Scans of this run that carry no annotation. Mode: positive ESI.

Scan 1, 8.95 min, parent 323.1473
mz=126.955 int=5; mz=135.085 int=5; mz=155.088 int=6; mz=168.058 int=5; mz=187.078 int=6; mz=190.058 int=7; mz=195.079 int=7; mz=201.102 int=8; mz=205.041 int=7; mz=207.081 int=5; mz=217.047 int=7; mz=225.094 int=7; mz=229.098 int=7; mz=231.073 int=6; mz=234.987 int=6; mz=239.073 int=17; mz=241.048 int=23; mz=255.065 int=12; mz=255.086 int=9; mz=259.098 int=10; mz=271.096 int=13; mz=281.077 int=100; mz=282.088 int=11; mz=295.108 int=6; mz=297.116 int=14; mz=299.092 int=28; mz=321.289 int=8; mz=323.148 int=34

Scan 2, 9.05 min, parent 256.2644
mz=88.076 int=4; mz=128.063 int=2; mz=157.065 int=2; mz=161.061 int=3; mz=171.084 int=2; mz=173.061 int=5; mz=175.076 int=2; mz=189.055 int=11; mz=201.054 int=8; mz=205.051 int=13; mz=213.053 int=3; mz=215.035 int=2; mz=216.089 int=2; mz=217.048 int=10; mz=219.062 int=2; mz=227.070 int=15; mz=229.049 int=48; mz=229.085 int=3; mz=241.086 int=4; mz=243.062 int=4; mz=244.073 int=9; mz=256.265 int=100

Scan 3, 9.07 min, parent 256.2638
mz=128.061 int=3; mz=161.060 int=8; mz=171.086 int=5; mz=172.169 int=3; mz=173.063 int=3; mz=174.064 int=3; mz=174.901 int=3; mz=175.035 int=2; mz=177.057 int=3; mz=189.054 int=19; mz=199.076 int=5; mz=200.046 int=3; mz=201.054 int=19; mz=203.032 int=3; mz=205.049 int=17; mz=213.052 int=6; mz=217.053 int=14; mz=217.083 int=7; mz=219.066 int=4; mz=226.064 int=5; mz=227.069 int=22; mz=229.048 int=60; mz=230.055 int=4; mz=231.105 int=3; mz=243.064 int=8; mz=244.074 int=4; mz=244.106 int=3; mz=256.265 int=100

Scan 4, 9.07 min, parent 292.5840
mz=90.974 int=13; mz=111.078 int=9; mz=152.948 int=9; mz=168.030 int=8; mz=169.063 int=7; mz=169.194 int=10; mz=175.042 int=7; mz=184.947 int=8; mz=200.118 int=12; mz=211.081 int=13; mz=229.101 int=16; mz=243.066 int=9; mz=247.124 int=10; mz=251.035 int=13; mz=251.068 int=100; mz=252.071 int=11; mz=253.102 int=7; mz=255.215 int=11; mz=258.082 int=15; mz=258.873 int=9; mz=261.809 int=12; mz=267.170 int=11; mz=269.017 int=8; mz=269.075 int=15; mz=272.248 int=13; mz=281.156 int=11; mz=285.272 int=9

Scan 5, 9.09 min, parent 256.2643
mz=102.089 int=7; mz=161.061 int=6; mz=173.058 int=6; mz=188.046 int=6; mz=189.054 int=30; mz=201.052 int=17; mz=202.025 int=5; mz=202.060 int=5; mz=202.085 int=6; mz=203.038 int=10; mz=203.072 int=7; mz=205.050 int=30; mz=213.059 int=11; mz=215.034 int=6; mz=216.040 int=6; mz=217.049 int=30; mz=217.087 int=12; mz=219.226 int=5; mz=227.068 int=31; mz=229.049 int=100; mz=229.084 int=5; mz=230.054 int=9; mz=231.065 int=9; mz=231.100 int=9; mz=241.087 int=6; mz=243.064 int=15; mz=244.073 int=16; mz=256.264 int=81

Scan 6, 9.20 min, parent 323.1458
mz=145.072 int=16; mz=155.089 int=14; mz=165.062 int=17; mz=169.087 int=17; mz=173.100 int=12; mz=175.040 int=14; mz=179.091 int=20; mz=183.081 int=45; mz=187.079 int=18; mz=202.029 int=14; mz=207.085 int=12; mz=211.076 int=19; mz=213.057 int=18; mz=215.091 int=16; mz=219.070 int=12; mz=225.096 int=17; mz=233.182 int=12; mz=239.073 int=49; mz=241.118 int=17; mz=253.089 int=12; mz=255.066 int=17; mz=269.081 int=12; mz=281.083 int=73; mz=282.076 int=18; mz=290.083 int=14; mz=297.115 int=34; mz=321.136 int=14; mz=323.145 int=100

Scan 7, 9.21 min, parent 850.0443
mz=141.000 int=9; mz=174.882 int=9; mz=175.038 int=10; mz=222.886 int=9; mz=238.965 int=8; mz=245.117 int=8; mz=254.900 int=10; mz=256.973 int=9; mz=281.025 int=8; mz=320.050 int=11; mz=332.158 int=8; mz=380.061 int=9; mz=388.993 int=10; mz=403.721 int=8; mz=414.001 int=11; mz=422.027 int=10; mz=429.095 int=8; mz=431.959 int=10; mz=448.984 int=10; mz=475.906 int=9; mz=507.206 int=10; mz=545.123 int=8; mz=604.272 int=10; mz=642.235 int=8; mz=771.780 int=8; mz=808.000 int=100; mz=809.018 int=25; mz=850.055 int=16

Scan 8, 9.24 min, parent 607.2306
mz=107.968 int=4; mz=124.015 int=4; mz=163.009 int=5; mz=213.054 int=5; mz=224.901 int=5; mz=243.171 int=4; mz=244.174 int=6; mz=281.079 int=17; mz=313.067 int=5; mz=345.242 int=9; mz=346.243 int=9; mz=349.143 int=100; mz=350.145 int=32; mz=353.269 int=18; mz=446.777 int=5; mz=452.049 int=5; mz=455.236 int=4; mz=605.279 int=6; mz=605.299 int=6

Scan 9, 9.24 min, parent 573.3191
mz=81.030 int=26; mz=118.921 int=10; mz=125.056 int=15; mz=125.095 int=10; mz=128.953 int=12; mz=183.030 int=10; mz=198.909 int=10; mz=204.958 int=12; mz=223.104 int=11; mz=229.084 int=22; mz=243.180 int=35; mz=244.175 int=17; mz=251.069 int=16; mz=255.119 int=12; mz=261.196 int=14; mz=267.014 int=11; mz=273.113 int=10; mz=290.069 int=13; mz=321.138 int=10; mz=327.136 int=13; mz=339.034 int=13; mz=345.240 int=71; mz=349.143 int=100; mz=361.064 int=13; mz=402.082 int=10; mz=431.116 int=10; mz=525.991 int=10; mz=571.279 int=18

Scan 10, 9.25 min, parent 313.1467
mz=84.958 int=15; mz=123.043 int=19; mz=123.065 int=13; mz=138.067 int=13; mz=142.042 int=14; mz=156.092 int=12; mz=156.886 int=18; mz=157.000 int=13; mz=168.041 int=14; mz=171.042 int=13; mz=172.048 int=16; mz=172.085 int=16; mz=181.085 int=13; mz=183.094 int=19; mz=200.073 int=17; mz=201.091 int=14; mz=213.056 int=39; mz=215.037 int=16; mz=237.148 int=14; mz=243.064 int=20; mz=253.001 int=16; mz=257.246 int=21; mz=264.258 int=17; mz=270.087 int=12; mz=295.179 int=16; mz=296.192 int=13; mz=311.151 int=40; mz=313.149 int=100

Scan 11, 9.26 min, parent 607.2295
mz=88.096 int=4; mz=121.109 int=5; mz=125.061 int=4; mz=162.042 int=4; mz=209.041 int=4; mz=251.063 int=5; mz=259.095 int=5; mz=281.072 int=4; mz=281.109 int=4; mz=281.135 int=6; mz=282.081 int=5; mz=284.113 int=4; mz=299.099 int=5; mz=311.183 int=5; mz=324.101 int=6; mz=340.113 int=4; mz=345.207 int=4; mz=345.241 int=18; mz=346.249 int=5; mz=349.142 int=100; mz=350.141 int=39; mz=351.154 int=8; mz=353.271 int=8; mz=383.017 int=5; mz=386.111 int=8; mz=465.438 int=6; mz=506.144 int=4; mz=604.169 int=4

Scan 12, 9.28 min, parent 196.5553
mz=80.948 int=7; mz=83.930 int=10; mz=85.100 int=10; mz=89.058 int=9; mz=91.056 int=6; mz=114.016 int=7; mz=132.995 int=9; mz=134.022 int=32; mz=142.045 int=8; mz=143.035 int=25; mz=149.034 int=12; mz=152.031 int=63; mz=153.075 int=10; mz=154.033 int=12; mz=161.037 int=100; mz=163.030 int=9; mz=166.079 int=10; mz=170.042 int=36; mz=173.050 int=9; mz=181.062 int=10; mz=181.962 int=6; mz=182.053 int=22; mz=184.052 int=20; mz=192.038 int=12; mz=193.061 int=30

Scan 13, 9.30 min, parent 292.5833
mz=90.979 int=10; mz=111.043 int=15; mz=137.135 int=14; mz=159.051 int=14; mz=169.156 int=10; mz=178.098 int=14; mz=213.055 int=11; mz=220.906 int=12; mz=225.087 int=14; mz=235.067 int=9; mz=245.122 int=19; mz=251.073 int=100; mz=252.082 int=32; mz=253.071 int=17; mz=253.135 int=8; mz=257.192 int=13; mz=264.859 int=11; mz=269.080 int=41; mz=276.978 int=11; mz=282.071 int=16

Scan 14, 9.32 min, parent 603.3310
mz=81.032 int=16; mz=123.043 int=11; mz=125.056 int=26; mz=136.020 int=7; mz=153.058 int=8; mz=167.095 int=8; mz=177.042 int=7; mz=193.087 int=7; mz=228.087 int=7; mz=243.056 int=9; mz=243.176 int=31; mz=248.150 int=7; mz=281.080 int=24; mz=291.187 int=8; mz=321.150 int=8; mz=338.096 int=8; mz=345.241 int=100; mz=346.246 int=27; mz=349.142 int=80; mz=350.147 int=23; mz=380.075 int=13; mz=386.109 int=9; mz=486.688 int=7; mz=506.336 int=7; mz=543.035 int=8; mz=571.644 int=9; mz=579.127 int=7; mz=601.509 int=7

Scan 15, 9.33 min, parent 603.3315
mz=81.029 int=20; mz=83.083 int=8; mz=91.053 int=11; mz=97.066 int=8; mz=112.991 int=9; mz=125.058 int=17; mz=134.176 int=9; mz=135.999 int=9; mz=190.931 int=8; mz=223.969 int=8; mz=243.072 int=10; mz=244.184 int=16; mz=259.092 int=12; mz=263.065 int=9; mz=281.085 int=18; mz=282.283 int=8; mz=315.026 int=8; mz=345.245 int=100; mz=346.239 int=12; mz=347.191 int=12; mz=349.143 int=89; mz=350.147 int=21; mz=386.113 int=8; mz=406.913 int=8; mz=476.096 int=10; mz=487.250 int=9; mz=535.000 int=8; mz=581.100 int=10

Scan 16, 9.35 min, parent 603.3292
mz=81.032 int=31; mz=145.817 int=6; mz=151.074 int=9; mz=163.148 int=7; mz=194.972 int=6; mz=196.848 int=8; mz=201.056 int=8; mz=210.948 int=7; mz=234.073 int=7; mz=243.171 int=25; mz=244.025 int=7; mz=245.120 int=8; mz=248.949 int=7; mz=261.186 int=9; mz=264.162 int=8; mz=279.005 int=6; mz=279.122 int=7; mz=338.120 int=8; mz=339.044 int=7; mz=343.215 int=7; mz=345.243 int=57; mz=349.142 int=100; mz=391.242 int=7; mz=395.063 int=6; mz=395.205 int=7; mz=406.869 int=6; mz=491.659 int=10; mz=506.136 int=7

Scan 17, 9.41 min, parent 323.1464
mz=128.062 int=9; mz=155.081 int=12; mz=165.071 int=12; mz=175.864 int=10; mz=187.043 int=16; mz=189.069 int=10; mz=195.056 int=9; mz=203.028 int=18; mz=217.052 int=10; mz=227.072 int=12; mz=239.066 int=21; mz=241.046 int=33; mz=253.088 int=24; mz=263.121 int=9; mz=265.083 int=13; mz=269.122 int=10; mz=271.095 int=22; mz=281.081 int=100; mz=282.086 int=26; mz=285.113 int=15; mz=290.082 int=24; mz=297.111 int=15; mz=299.089 int=32; mz=305.087 int=11; mz=305.144 int=12; mz=311.132 int=10; mz=317.180 int=10; mz=321.136 int=10

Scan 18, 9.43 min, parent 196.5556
mz=80.948 int=15; mz=104.012 int=28; mz=139.081 int=17; mz=143.026 int=56; mz=152.031 int=19; mz=156.059 int=20; mz=161.034 int=60; mz=170.041 int=100; mz=179.050 int=46; mz=179.086 int=23; mz=193.061 int=21

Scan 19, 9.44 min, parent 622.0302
mz=175.148 int=14; mz=182.974 int=13; mz=191.958 int=15; mz=228.906 int=14; mz=229.084 int=12; mz=229.926 int=12; mz=232.916 int=13; mz=236.935 int=15; mz=245.940 int=17; mz=247.057 int=17; mz=248.915 int=16; mz=268.919 int=13; mz=283.965 int=15; mz=293.175 int=16; mz=297.130 int=22; mz=338.822 int=15; mz=339.066 int=12; mz=340.214 int=13; mz=340.981 int=14; mz=393.941 int=13; mz=401.845 int=19; mz=477.090 int=12; mz=477.995 int=16; mz=479.201 int=14; mz=561.152 int=13; mz=577.287 int=13; mz=579.116 int=12; mz=622.023 int=100

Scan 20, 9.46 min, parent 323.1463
mz=95.084 int=12; mz=97.068 int=8; mz=132.053 int=7; mz=155.049 int=8; mz=155.086 int=12; mz=159.045 int=11; mz=169.072 int=13; mz=183.079 int=8; mz=194.001 int=10; mz=201.053 int=12; mz=211.073 int=13; mz=213.055 int=8; mz=221.057 int=10; mz=229.090 int=8; mz=231.061 int=8; mz=241.054 int=17; mz=255.065 int=20; mz=265.094 int=10; mz=266.126 int=7; mz=271.095 int=7; mz=272.071 int=8; mz=281.079 int=100; mz=282.081 int=30; mz=297.114 int=18; mz=305.103 int=8; mz=310.087 int=8; mz=321.140 int=15; mz=323.146 int=25

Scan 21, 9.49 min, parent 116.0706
mz=102.946 int=16; mz=116.069 int=100

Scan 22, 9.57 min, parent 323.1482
mz=97.990 int=16; mz=137.060 int=15; mz=147.041 int=18; mz=152.064 int=15; mz=153.020 int=13; mz=171.081 int=13; mz=188.985 int=13; mz=201.166 int=21; mz=209.057 int=15; mz=213.053 int=16; mz=222.151 int=16; mz=227.066 int=17; mz=229.082 int=15; mz=239.075 int=15; mz=241.050 int=21; mz=241.090 int=22; mz=249.092 int=13; mz=253.085 int=30; mz=268.080 int=13; mz=271.100 int=31; mz=272.043 int=13; mz=281.076 int=100; mz=282.085 int=14; mz=295.137 int=13; mz=297.116 int=64; mz=299.066 int=16; mz=311.071 int=15; mz=323.148 int=99

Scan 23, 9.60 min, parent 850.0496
mz=83.090 int=15; mz=119.087 int=23; mz=139.884 int=14; mz=228.915 int=19; mz=263.238 int=14; mz=270.923 int=16; mz=281.084 int=15; mz=282.944 int=15; mz=308.082 int=25; mz=326.164 int=17; mz=332.972 int=17; mz=340.962 int=18; mz=389.087 int=15; mz=416.100 int=16; mz=423.153 int=18; mz=444.521 int=27; mz=451.953 int=24; mz=470.932 int=17; mz=520.782 int=35; mz=547.977 int=19; mz=599.811 int=19; mz=601.038 int=16; mz=633.666 int=18; mz=691.942 int=18; mz=726.710 int=16; mz=807.997 int=100; mz=808.992 int=48; mz=847.775 int=22

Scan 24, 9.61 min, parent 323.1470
mz=115.055 int=12; mz=123.040 int=12; mz=155.058 int=12; mz=155.082 int=12; mz=159.051 int=20; mz=178.100 int=13; mz=183.060 int=13; mz=183.081 int=12; mz=184.056 int=18; mz=191.177 int=12; mz=200.043 int=12; mz=202.043 int=18; mz=205.049 int=24; mz=213.039 int=13; mz=215.887 int=14; mz=221.182 int=13; mz=223.011 int=14; mz=237.055 int=19; mz=239.071 int=13; mz=241.051 int=14; mz=245.052 int=14; mz=277.100 int=12; mz=281.079 int=100; mz=285.110 int=30; mz=297.118 int=19; mz=299.093 int=28; mz=321.155 int=12; mz=323.147 int=31

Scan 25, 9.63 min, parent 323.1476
mz=98.106 int=12; mz=116.955 int=11; mz=124.047 int=12; mz=132.042 int=17; mz=155.087 int=18; mz=194.086 int=14; mz=196.047 int=14; mz=200.028 int=21; mz=207.029 int=13; mz=213.056 int=22; mz=213.948 int=13; mz=217.064 int=22; mz=227.070 int=19; mz=229.084 int=18; mz=241.051 int=53; mz=253.085 int=18; mz=259.090 int=21; mz=264.080 int=14; mz=277.145 int=17; mz=281.078 int=100; mz=281.121 int=14; mz=282.083 int=15; mz=290.106 int=13; mz=297.117 int=35; mz=299.083 int=22; mz=301.091 int=13; mz=305.257 int=13; mz=323.144 int=37

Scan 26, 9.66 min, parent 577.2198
mz=124.046 int=12; mz=129.103 int=11; mz=183.929 int=14; mz=228.083 int=11; mz=251.124 int=13; mz=253.107 int=10; mz=255.965 int=11; mz=265.094 int=11; mz=281.085 int=17; mz=285.123 int=13; mz=303.156 int=10; mz=309.162 int=12; mz=313.166 int=11; mz=315.080 int=10; mz=320.969 int=12; mz=321.158 int=12; mz=335.173 int=11; mz=346.244 int=26; mz=349.141 int=100; mz=350.148 int=48; mz=405.105 int=11; mz=470.978 int=12; mz=477.152 int=11; mz=485.289 int=11; mz=531.780 int=12; mz=556.221 int=11; mz=575.431 int=9; mz=575.497 int=19

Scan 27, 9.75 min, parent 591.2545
mz=81.072 int=11; mz=100.047 int=16; mz=124.047 int=11; mz=183.104 int=18; mz=191.073 int=12; mz=195.067 int=11; mz=198.087 int=15; mz=229.090 int=13; mz=243.177 int=11; mz=265.099 int=18; mz=267.100 int=11; mz=267.127 int=22; mz=272.069 int=11; mz=315.055 int=11; mz=316.141 int=16; mz=347.063 int=12; mz=349.150 int=38; mz=361.059 int=13; mz=371.119 int=12; mz=375.921 int=13; mz=411.096 int=11; mz=462.051 int=13; mz=474.241 int=14; mz=531.235 int=23; mz=544.185 int=12; mz=588.400 int=13; mz=589.249 int=17; mz=591.259 int=100

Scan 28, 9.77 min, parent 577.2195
mz=84.050 int=6; mz=125.051 int=7; mz=126.059 int=6; mz=223.135 int=5; mz=229.090 int=5; mz=232.095 int=5; mz=243.168 int=15; mz=249.109 int=10; mz=250.178 int=7; mz=251.069 int=7; mz=253.140 int=10; mz=253.169 int=8; mz=309.704 int=5; mz=321.144 int=11; mz=335.148 int=6; mz=345.242 int=14; mz=346.248 int=14; mz=349.143 int=100; mz=350.148 int=18; mz=351.154 int=9; mz=353.260 int=9; mz=362.882 int=8; mz=407.034 int=6; mz=417.763 int=6; mz=423.203 int=5; mz=463.355 int=7; mz=510.963 int=6; mz=575.495 int=17

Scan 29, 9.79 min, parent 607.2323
mz=81.033 int=4; mz=263.123 int=4; mz=345.240 int=6; mz=346.242 int=12; mz=349.142 int=100; mz=350.145 int=12; mz=422.183 int=5

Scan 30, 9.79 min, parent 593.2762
mz=261.029 int=5; mz=267.045 int=6; mz=283.098 int=5; mz=339.220 int=6; mz=341.151 int=5; mz=349.142 int=12; mz=418.209 int=8; mz=431.187 int=10; mz=432.205 int=8; mz=433.240 int=6; mz=445.155 int=8; mz=445.203 int=8; mz=446.203 int=11; mz=447.216 int=15; mz=449.227 int=8; mz=459.221 int=8; mz=459.258 int=5; mz=460.224 int=12; mz=472.221 int=8; mz=473.227 int=9; mz=474.258 int=5; mz=487.241 int=6; mz=494.956 int=5; mz=520.248 int=5; mz=533.250 int=27; mz=534.267 int=6; mz=591.244 int=7; mz=593.283 int=100

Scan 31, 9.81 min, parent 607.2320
mz=81.029 int=15; mz=132.984 int=6; mz=135.120 int=6; mz=157.017 int=6; mz=213.059 int=6; mz=227.099 int=8; mz=230.056 int=7; mz=244.162 int=8; mz=281.074 int=6; mz=295.191 int=6; mz=296.160 int=6; mz=311.131 int=6; mz=341.067 int=6; mz=345.239 int=6; mz=346.245 int=23; mz=346.959 int=6; mz=349.142 int=100; mz=350.151 int=33; mz=367.142 int=6; mz=384.969 int=6; mz=408.062 int=6; mz=413.194 int=6; mz=437.198 int=6; mz=548.804 int=5; mz=562.950 int=5; mz=571.131 int=7; mz=573.363 int=5; mz=579.268 int=6

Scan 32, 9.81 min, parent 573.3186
mz=84.937 int=17; mz=125.056 int=25; mz=150.139 int=12; mz=164.919 int=13; mz=179.034 int=12; mz=184.891 int=14; mz=195.098 int=13; mz=212.103 int=15; mz=229.097 int=22; mz=243.172 int=36; mz=247.052 int=14; mz=266.087 int=12; mz=268.053 int=16; mz=271.096 int=14; mz=306.995 int=13; mz=345.240 int=100; mz=346.242 int=44; mz=347.261 int=16; mz=349.142 int=82; mz=349.178 int=13; mz=350.152 int=24; mz=354.947 int=14; mz=370.107 int=12; mz=379.068 int=14; mz=409.756 int=13; mz=460.175 int=14; mz=461.287 int=17; mz=570.303 int=36

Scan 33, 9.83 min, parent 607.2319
mz=81.031 int=4; mz=125.056 int=15; mz=282.086 int=5; mz=313.143 int=4; mz=345.236 int=5; mz=346.259 int=5; mz=349.143 int=100; mz=350.136 int=23; mz=351.149 int=6; mz=379.053 int=5

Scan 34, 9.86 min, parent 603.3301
mz=81.029 int=20; mz=125.057 int=10; mz=127.076 int=9; mz=149.137 int=14; mz=203.188 int=13; mz=229.086 int=13; mz=243.070 int=15; mz=243.175 int=58; mz=244.177 int=11; mz=248.053 int=12; mz=257.012 int=9; mz=259.090 int=9; mz=260.318 int=12; mz=279.157 int=10; mz=281.077 int=17; mz=282.082 int=11; mz=297.132 int=9; mz=315.062 int=12; mz=345.242 int=88; mz=346.244 int=37; mz=349.144 int=100; mz=350.146 int=18; mz=351.106 int=11; mz=359.206 int=9; mz=362.062 int=13; mz=375.328 int=9; mz=415.197 int=9; mz=601.515 int=11

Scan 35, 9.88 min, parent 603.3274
mz=124.046 int=25; mz=125.061 int=13; mz=128.953 int=12; mz=175.919 int=12; mz=177.054 int=12; mz=183.103 int=18; mz=186.131 int=13; mz=213.051 int=12; mz=230.085 int=11; mz=243.176 int=41; mz=253.021 int=13; mz=277.149 int=14; mz=279.099 int=16; mz=281.075 int=27; mz=282.184 int=24; mz=295.090 int=11; mz=298.676 int=12; mz=301.172 int=13; mz=310.102 int=11; mz=338.211 int=13; mz=340.105 int=12; mz=345.240 int=79; mz=346.257 int=21; mz=349.139 int=100; mz=357.169 int=12; mz=418.127 int=12; mz=485.125 int=12; mz=550.634 int=14

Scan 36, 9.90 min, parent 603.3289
mz=81.032 int=12; mz=97.066 int=8; mz=107.080 int=8; mz=123.043 int=8; mz=125.058 int=23; mz=135.116 int=8; mz=183.032 int=8; mz=202.059 int=10; mz=209.075 int=7; mz=243.171 int=33; mz=257.075 int=8; mz=266.833 int=12; mz=283.112 int=13; mz=343.056 int=10; mz=345.243 int=59; mz=349.142 int=100; mz=350.147 int=19; mz=350.217 int=9; mz=365.846 int=8; mz=376.225 int=8; mz=407.159 int=9; mz=408.036 int=11; mz=419.018 int=8; mz=441.160 int=9; mz=460.236 int=9; mz=475.336 int=8; mz=529.239 int=12; mz=601.519 int=19

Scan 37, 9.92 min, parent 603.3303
mz=81.033 int=15; mz=119.958 int=10; mz=123.038 int=7; mz=125.059 int=38; mz=193.083 int=10; mz=201.049 int=9; mz=214.057 int=8; mz=220.947 int=7; mz=239.002 int=7; mz=243.170 int=13; mz=244.180 int=8; mz=323.115 int=9; mz=339.106 int=13; mz=344.058 int=9; mz=345.241 int=67; mz=349.144 int=100; mz=350.143 int=16; mz=362.185 int=9; mz=365.902 int=7; mz=373.152 int=11; mz=378.803 int=8; mz=402.145 int=9; mz=411.153 int=9; mz=415.228 int=11; mz=415.947 int=8; mz=491.118 int=7; mz=556.507 int=8; mz=601.008 int=7

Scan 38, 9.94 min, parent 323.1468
mz=129.069 int=10; mz=161.069 int=8; mz=163.078 int=12; mz=165.067 int=8; mz=166.066 int=9; mz=175.035 int=10; mz=185.059 int=9; mz=187.035 int=12; mz=195.085 int=9; mz=199.072 int=13; mz=211.085 int=18; mz=213.171 int=8; mz=215.072 int=8; mz=217.083 int=9; mz=227.068 int=15; mz=237.096 int=11; mz=239.075 int=14; mz=241.048 int=27; mz=255.059 int=11; mz=271.097 int=15; mz=281.082 int=100; mz=282.081 int=14; mz=292.120 int=8; mz=297.119 int=11; mz=299.081 int=15; mz=300.085 int=15; mz=321.150 int=14; mz=323.149 int=25

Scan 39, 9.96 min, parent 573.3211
mz=81.074 int=11; mz=97.062 int=12; mz=125.054 int=18; mz=137.064 int=14; mz=143.071 int=13; mz=163.005 int=11; mz=203.182 int=11; mz=243.173 int=43; mz=251.073 int=11; mz=255.121 int=12; mz=259.095 int=17; mz=270.817 int=11; mz=295.198 int=11; mz=303.170 int=13; mz=337.148 int=11; mz=345.147 int=11; mz=345.237 int=66; mz=346.241 int=35; mz=349.141 int=100; mz=351.083 int=14; mz=432.286 int=15; mz=502.158 int=12; mz=543.003 int=11; mz=546.007 int=11; mz=570.317 int=12; mz=570.527 int=11; mz=571.113 int=11; mz=571.269 int=12

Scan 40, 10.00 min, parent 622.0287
mz=93.071 int=12; mz=177.125 int=10; mz=183.061 int=9; mz=185.950 int=8; mz=191.960 int=9; mz=216.924 int=9; mz=225.936 int=9; mz=227.926 int=13; mz=235.132 int=15; mz=252.147 int=9; mz=259.165 int=9; mz=290.934 int=9; mz=291.933 int=9; mz=292.726 int=8; mz=300.089 int=9; mz=328.906 int=10; mz=329.960 int=10; mz=331.154 int=9; mz=331.943 int=9; mz=387.149 int=15; mz=413.979 int=10; mz=455.986 int=18; mz=477.022 int=9; mz=483.156 int=13; mz=509.574 int=10; mz=576.236 int=11; mz=582.157 int=8; mz=622.028 int=100

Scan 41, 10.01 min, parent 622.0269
mz=186.972 int=9; mz=206.150 int=9; mz=207.978 int=7; mz=212.916 int=17; mz=217.836 int=8; mz=226.915 int=8; mz=233.110 int=9; mz=242.087 int=10; mz=254.925 int=11; mz=261.912 int=7; mz=271.136 int=11; mz=307.090 int=7; mz=316.935 int=8; mz=331.961 int=7; mz=352.274 int=8; mz=365.211 int=9; mz=394.406 int=8; mz=401.123 int=7; mz=402.139 int=14; mz=408.994 int=8; mz=413.976 int=7; mz=415.974 int=11; mz=427.676 int=8; mz=477.999 int=14; mz=571.777 int=7; mz=600.009 int=7; mz=619.315 int=7; mz=622.026 int=100

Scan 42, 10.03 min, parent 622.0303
mz=111.080 int=13; mz=132.018 int=9; mz=228.908 int=12; mz=241.928 int=10; mz=246.919 int=18; mz=250.915 int=12; mz=250.998 int=11; mz=267.939 int=16; mz=278.082 int=11; mz=288.925 int=11; mz=302.221 int=13; mz=355.114 int=14; mz=361.212 int=21; mz=363.251 int=13; mz=366.166 int=11; mz=367.180 int=10; mz=371.969 int=12; mz=375.247 int=11; mz=383.974 int=10; mz=393.976 int=21; mz=414.955 int=10; mz=477.996 int=11; mz=486.269 int=10; mz=540.971 int=12; mz=558.331 int=10; mz=579.070 int=10; mz=581.217 int=10; mz=622.034 int=100

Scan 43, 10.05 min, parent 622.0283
mz=81.030 int=11; mz=121.015 int=12; mz=135.041 int=12; mz=185.100 int=14; mz=229.083 int=13; mz=248.972 int=12; mz=275.070 int=14; mz=285.878 int=13; mz=287.938 int=15; mz=290.925 int=12; mz=291.934 int=12; mz=297.149 int=13; mz=310.929 int=15; mz=316.219 int=15; mz=335.108 int=13; mz=342.872 int=11; mz=360.322 int=12; mz=377.183 int=12; mz=379.192 int=16; mz=412.459 int=15; mz=418.908 int=13; mz=437.975 int=15; mz=519.993 int=11; mz=530.932 int=12; mz=540.017 int=20; mz=562.010 int=12; mz=585.292 int=12; mz=622.037 int=100

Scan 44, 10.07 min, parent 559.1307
mz=125.058 int=5; mz=132.988 int=7; mz=143.001 int=5; mz=148.997 int=8; mz=192.918 int=5; mz=209.075 int=5; mz=216.928 int=5; mz=219.083 int=6; mz=250.155 int=5; mz=253.036 int=5; mz=267.125 int=5; mz=268.954 int=5; mz=333.113 int=5; mz=337.104 int=7; mz=373.097 int=8; mz=375.067 int=6; mz=393.262 int=5; mz=399.299 int=5; mz=409.221 int=5; mz=417.891 int=5; mz=441.336 int=5; mz=468.800 int=5; mz=469.101 int=7; mz=495.359 int=5; mz=497.783 int=5; mz=501.273 int=5; mz=557.368 int=6; mz=559.132 int=100

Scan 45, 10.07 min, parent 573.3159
mz=80.945 int=13; mz=85.066 int=11; mz=107.087 int=13; mz=115.056 int=19; mz=117.952 int=14; mz=133.976 int=14; mz=138.894 int=16; mz=173.133 int=15; mz=189.005 int=11; mz=189.040 int=12; mz=213.110 int=14; mz=229.081 int=17; mz=243.173 int=29; mz=261.178 int=23; mz=297.849 int=12; mz=304.007 int=14; mz=332.944 int=12; mz=344.102 int=13; mz=345.241 int=100; mz=346.240 int=32; mz=349.062 int=16; mz=349.139 int=71; mz=350.144 int=18; mz=406.393 int=16; mz=411.839 int=12; mz=422.871 int=13; mz=555.880 int=13; mz=565.971 int=16

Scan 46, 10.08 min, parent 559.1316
mz=113.061 int=4; mz=124.045 int=3; mz=144.080 int=3; mz=158.958 int=4; mz=161.000 int=3; mz=189.124 int=2; mz=203.185 int=3; mz=207.041 int=3; mz=209.077 int=3; mz=226.052 int=2; mz=235.095 int=3; mz=268.941 int=2; mz=284.020 int=2; mz=284.130 int=2; mz=304.263 int=4; mz=309.997 int=3; mz=311.141 int=2; mz=326.162 int=3; mz=329.198 int=2; mz=335.164 int=2; mz=370.242 int=3; mz=392.775 int=3; mz=439.904 int=3; mz=456.347 int=3; mz=461.205 int=3; mz=497.318 int=3; mz=557.539 int=2; mz=559.129 int=100

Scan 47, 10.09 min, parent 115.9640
mz=102.942 int=27; mz=114.065 int=43; mz=115.964 int=100

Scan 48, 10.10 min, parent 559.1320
mz=81.070 int=1; mz=128.952 int=1; mz=191.009 int=1; mz=207.151 int=1; mz=208.036 int=1; mz=209.013 int=1; mz=225.068 int=2; mz=226.061 int=1; mz=227.043 int=1; mz=243.061 int=1; mz=243.168 int=1; mz=253.057 int=1; mz=264.249 int=1; mz=270.896 int=1; mz=303.972 int=1; mz=333.171 int=1; mz=334.030 int=1; mz=335.013 int=1; mz=356.061 int=2; mz=371.110 int=2; mz=375.097 int=1; mz=399.158 int=1; mz=402.828 int=2; mz=441.160 int=1; mz=445.303 int=1; mz=508.493 int=1; mz=557.303 int=1; mz=559.134 int=100

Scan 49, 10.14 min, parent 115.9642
mz=75.923 int=80; mz=76.933 int=49; mz=115.963 int=100

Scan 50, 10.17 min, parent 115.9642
mz=86.939 int=34; mz=87.055 int=44; mz=92.950 int=42; mz=115.966 int=100

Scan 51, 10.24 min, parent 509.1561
mz=85.101 int=10; mz=97.067 int=11; mz=99.042 int=11; mz=105.068 int=8; mz=107.084 int=18; mz=150.913 int=10; mz=199.114 int=8; mz=207.091 int=10; mz=211.208 int=14; mz=221.926 int=9; mz=229.085 int=10; mz=250.993 int=9; mz=251.072 int=77; mz=257.073 int=11; mz=257.930 int=12; mz=280.163 int=12; mz=281.035 int=10; mz=281.082 int=100; mz=282.089 int=25; mz=299.084 int=24; mz=299.105 int=17; mz=306.831 int=14; mz=308.745 int=10; mz=318.110 int=9; mz=326.909 int=13; mz=374.287 int=9; mz=381.320 int=9; mz=446.385 int=10

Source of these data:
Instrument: maXis 4G
Run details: method: maXis 4G LC-MS; run type: blank
Dataset: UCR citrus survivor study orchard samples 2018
